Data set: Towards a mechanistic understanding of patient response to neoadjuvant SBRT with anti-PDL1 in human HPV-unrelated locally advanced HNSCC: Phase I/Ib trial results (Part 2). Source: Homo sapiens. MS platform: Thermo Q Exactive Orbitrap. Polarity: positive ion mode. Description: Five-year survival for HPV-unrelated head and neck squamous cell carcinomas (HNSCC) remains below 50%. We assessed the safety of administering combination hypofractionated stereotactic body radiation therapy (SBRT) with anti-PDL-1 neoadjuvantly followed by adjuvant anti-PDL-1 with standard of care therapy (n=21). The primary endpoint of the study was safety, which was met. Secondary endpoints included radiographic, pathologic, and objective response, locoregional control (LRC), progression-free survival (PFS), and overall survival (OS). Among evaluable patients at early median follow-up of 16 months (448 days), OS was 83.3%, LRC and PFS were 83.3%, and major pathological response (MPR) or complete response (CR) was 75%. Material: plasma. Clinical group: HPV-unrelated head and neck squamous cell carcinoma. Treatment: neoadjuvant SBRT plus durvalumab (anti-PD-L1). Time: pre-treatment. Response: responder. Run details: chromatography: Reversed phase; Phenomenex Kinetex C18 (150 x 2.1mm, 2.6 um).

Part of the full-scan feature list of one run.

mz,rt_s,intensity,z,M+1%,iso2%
297.897,19,2.0e4,-,-,-
145.980,19,2.0e4,-,-,-
118.978,19,2.0e4,-,-,-
129.054,19,2.0e4,-,-,-
188.997,19,1.9e4,-,-,-
187.931,19,1.8e4,-,-,-
83.049,19,1.8e4,-,-,-
182.947,19,1.8e4,-,-,-
147.113,19,1.7e4,-,-,-
153.139,19,1.7e4,-,-,-
126.128,19,1.7e4,-,-,-
122.096,20,2.3e4,-,-,-
137.096,20,2.2e4,-,-,-
75.063,20,1.6e4,-,-,-
137.964,20,1.9e4,-,-,-
200.012,20,1.8e4,-,-,-
132.035,20,1.8e4,-,-,-
159.965,20,1.7e4,-,-,-
121.971,20,1.6e4,-,-,-
264.127,20,1.6e4,-,-,-
125.529,20,1.9e4,-,-,-
134.081,20,1.9e4,-,-,-
270.899,20,1.8e4,-,-,-
198.978,20,1.7e4,-,-,-
209.153,20,1.6e4,-,-,-
302.019,21,2.0e4,-,-,-
115.039,21,1.9e4,-,-,-
136.022,21,1.8e4,-,-,-
101.011,21,1.6e4,-,-,-
99.014,21,5.5e4,-,-,-
156.997,21,2.6e4,-,-,-
115.050,21,1.6e4,-,-,-
86.079,21,1.5e4,-,-,-
138.980,21,1.5e4,-,-,-
207.985,21,1.8e4,-,-,-
128.971,21,1.5e4,-,-,-
155.002,22,2.6e4,-,-,-
83.037,22,2.1e4,-,-,-
101.011,23,1.9e4,-,-,-
137.060,23,1.4e4,-,-,-
165.091,24,1.7e4,-,-,-
135.080,25,2.5e4,-,-,-
125.038,25,2.2e4,-,-,-
129.054,25,2.1e4,-,-,-
237.954,25,1.7e4,-,-,-
271.226,25,1.6e4,-,-,-
264.127,25,1.6e4,-,-,-
112.520,25,6.5e4,-,-,-
307.889,25,2.2e4,-,-,-
230.982,25,2.2e4,-,-,-
188.997,25,2.2e4,-,-,-
110.060,25,2.0e4,-,-,-
101.079,25,2.0e4,-,-,-
197.153,25,1.8e4,-,-,-
127.112,25,1.8e4,-,-,-
342.015,25,1.6e4,-,-,-
281.922,25,1.5e4,-,-,-
125.529,25,2.5e4,-,-,-
123.117,25,2.2e4,-,-,-
105.110,25,2.1e4,-,-,-
154.936,25,2.1e4,-,-,-
185.153,25,2.0e4,-,-,-
135.101,25,1.9e4,-,-,-
197.117,25,1.9e4,-,-,-
131.533,26,2.9e5,-,-,-
132.531,26,1.1e5,-,-,-
132.035,26,4.2e4,-,-,-
159.083,26,2.0e4,-,-,-
234.133,26,2.0e4,-,-,-
203.994,26,1.9e4,-,-,-
173.117,26,1.8e4,-,-,-
151.937,26,1.8e4,-,-,-
160.097,26,1.7e4,-,-,-
101.011,26,1.8e4,-,-,-
213.023,26,1.8e4,-,-,-
213.185,26,1.7e4,-,-,-
173.080,26,2.2e4,-,-,-
85.028,26,2.2e4,-,-,-
254.050,26,2.0e4,-,-,-
91.027,26,2.0e4,-,-,-
270.899,27,2.3e4,-,-,-
75.063,27,1.8e4,-,-,-
166.943,27,2.2e4,-,-,-
97.968,27,1.6e4,-,-,-
159.964,28,2.3e4,-,-,-
209.153,28,2.3e4,-,-,-
138.480,28,2.2e4,-,-,-
125.060,28,2.2e4,-,-,-
115.039,28,2.0e4,-,-,-
200.991,28,2.0e4,-,-,-
111.044,28,1.9e4,-,-,-
201.991,28,1.9e4,-,-,-
297.897,28,1.8e4,-,-,-
197.000,28,1.7e4,-,-,-
151.075,28,2.4e4,-,-,-
217.954,28,2.3e4,-,-,-
227.200,28,2.1e4,-,-,-
121.971,28,1.9e4,-,-,-
206.988,28,1.9e4,-,-,-
137.964,28,1.8e4,-,-,-
133.927,28,1.7e4,-,-,-
234.170,28,1.6e4,-,-,-
168.123,28,1.6e4,-,-,-
111.080,28,1.6e4,-,-,-
122.096,29,2.3e4,-,-,-
174.112,29,2.1e4,-,-,-
135.117,29,1.9e4,-,-,-
85.039,29,1.7e4,-,-,-
103.131,29,1.5e4,-,-,-
91.054,29,1.5e4,-,-,-
100.112,29,2.0e4,-,-,-
140.068,30,1.9e4,-,-,-
85.028,31,2.3e4,-,-,-
183.138,31,1.7e4,-,-,-
84.064,31,3.0e5,-,-,-
143.107,31,2.5e4,-,-,-
97.065,31,2.2e4,-,-,-
101.012,31,2.2e4,-,-,-
176.927,31,2.1e4,-,-,-
91.050,31,2.1e4,-,-,-
105.110,31,2.0e4,-,-,-
207.985,31,2.0e4,-,-,-
129.055,31,1.9e4,-,-,-
164.006,31,1.7e4,-,-,-
165.091,31,1.7e4,-,-,-
184.961,31,1.7e4,-,-,-
187.984,31,1.7e4,-,-,-
124.978,31,1.4e4,-,-,-
118.978,31,2.2e4,-,-,-
112.076,31,2.0e4,-,-,-
213.023,31,2.0e4,-,-,-
356.009,31,1.5e4,-,-,-
164.995,32,1.8e4,-,-,-
254.050,32,1.8e4,-,-,-
173.030,32,1.7e4,-,-,-
80.948,32,2.7e4,-,-,-
307.889,32,2.2e4,-,-,-
171.138,32,2.0e4,-,-,-
199.001,32,1.9e4,-,-,-
250.147,32,1.6e4,-,-,-
129.091,33,2.0e4,-,-,-
173.080,33,1.8e4,-,-,-
135.117,33,1.7e4,-,-,-
156.997,33,2.6e4,-,-,-
241.216,33,2.2e4,-,-,-
111.044,33,1.6e4,-,-,-
99.014,33,8.9e4,-,-,-
151.950,34,3.8e5,-,-,-
180.950,34,3.6e5,-,-,-
182.947,34,3.0e5,-,-,-
153.948,34,2.5e5,-,-,-
167.963,34,1.9e5,-,-,-
110.522,34,1.2e5,-,-,-
162.984,34,1.1e5,-,-,-
169.960,34,1.1e5,-,-,-
171.959,34,9.5e4,-,-,-
89.507,34,3.4e5,-,-,-
271.916,34,2.6e5,-,-,-
279.910,34,1.7e5,-,-,-
312.942,34,1.0e5,-,-,-
108.067,34,6.6e4,-,-,-
186.018,35,3.5e5,-,-,-
299.971,35,3.2e5,-,-,-
156.014,35,2.7e5,-,-,-
263.925,35,2.7e5,-,-,-
157.028,35,2.6e5,-,-,-
315.941,35,2.4e5,-,-,-
170.041,35,2.1e5,-,-,-
174.991,35,1.8e5,-,-,-
168.025,35,1.7e5,-,-,-
249.945,35,1.6e5,-,-,-
302.003,35,1.6e5,-,-,-
144.992,35,1.4e5,-,-,-
212.032,35,1.1e5,-,-,-
136.062,35,1.0e5,-,-,-
92.040,35,9.1e4,-,-,-
142.976,35,8.8e4,-,-,-
188.023,35,8.5e4,-,-,-
263.933,35,8.2e4,-,-,-
259.974,35,4.0e5,-,-,-
84.037,35,3.8e5,-,-,-
225.986,35,3.8e5,-,-,-
209.042,35,3.7e5,-,-,-
254.986,35,3.6e5,-,-,-
247.948,35,3.6e5,-,-,-
129.022,35,3.4e5,-,-,-
218.983,35,3.2e5,-,-,-
442.878,35,3.1e5,-,-,-
359.895,35,3.0e5,-,-,-
283.992,35,3.0e5,-,-,-
394.973,35,3.0e5,-,-,-
410.950,35,3.0e5,-,-,-
354.947,35,2.7e5,-,-,-
117.990,35,2.6e5,-,-,-
216.018,35,2.2e5,-,-,-
346.908,35,2.2e5,-,-,-
218.948,35,2.1e5,-,-,-
256.983,35,2.0e5,-,-,-
197.040,35,1.9e5,-,-,-
68.982,35,1.9e5,-,-,-
